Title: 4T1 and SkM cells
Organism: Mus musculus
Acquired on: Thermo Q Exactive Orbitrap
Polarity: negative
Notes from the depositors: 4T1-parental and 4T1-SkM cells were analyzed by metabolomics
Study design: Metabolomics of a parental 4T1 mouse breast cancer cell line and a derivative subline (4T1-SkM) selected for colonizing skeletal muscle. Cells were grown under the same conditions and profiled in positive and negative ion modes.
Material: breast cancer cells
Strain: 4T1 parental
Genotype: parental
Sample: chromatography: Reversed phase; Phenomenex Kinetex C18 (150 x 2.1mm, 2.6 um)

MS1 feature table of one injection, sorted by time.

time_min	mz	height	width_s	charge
0.97	199.892	5.3e4	35	-
0.97	259.130	3.1e4	2	-
0.97	115.014	1.3e4	49	-
0.97	166.974	1.2e4	7	-
0.97	157.050	1.1e4	3	-
0.97	206.967	8.4e3	20	-
0.97	448.004	7.8e3	13	-
0.97	119.946	5.9e3	2	-
0.97	192.858	5.7e3	8	-
0.97	297.869	4.6e3	8	-
0.98	145.049	5.9e4	3	-
0.98	118.925	1.3e4	3	-
0.98	245.898	9.1e3	15	-
0.98	194.967	6.0e3	6	-
0.98	154.918	5.8e3	3	-
0.99	325.032	9.6e4	2	-
0.99	365.050	8.8e4	2	-
0.99	382.550	8.0e4	5	2
0.99	403.048	5.2e4	2	-
0.99	305.047	4.9e4	2	-
0.99	387.033	4.6e4	2	-
0.99	327.029	2.9e4	2	-
0.99	338.989	1.2e4	29	-
0.99	159.868	6.5e3	7	-
0.99	252.905	5.7e3	9	-
0.99	168.990	5.4e3	5	-
1.00	350.072	4.1e4	2	-
1.00	73.028	3.0e4	49	-
1.01	194.946	5.3e4	34	-
1.01	65.013	2.5e4	51	-
1.01	118.925	1.2e4	3	-
1.01	314.906	6.6e3	19	-
1.01	116.920	6.2e3	15	-
1.02	184.985	3.0e4	29	-
1.02	165.040	5.0e3	42	-
1.03	187.108	1.6e4	3	-
1.04	113.059	4.5e3	9	-
1.04	186.929	4.3e3	3	-
1.05	123.979	1.1e4	32	-
1.05	197.042	6.3e3	3	-
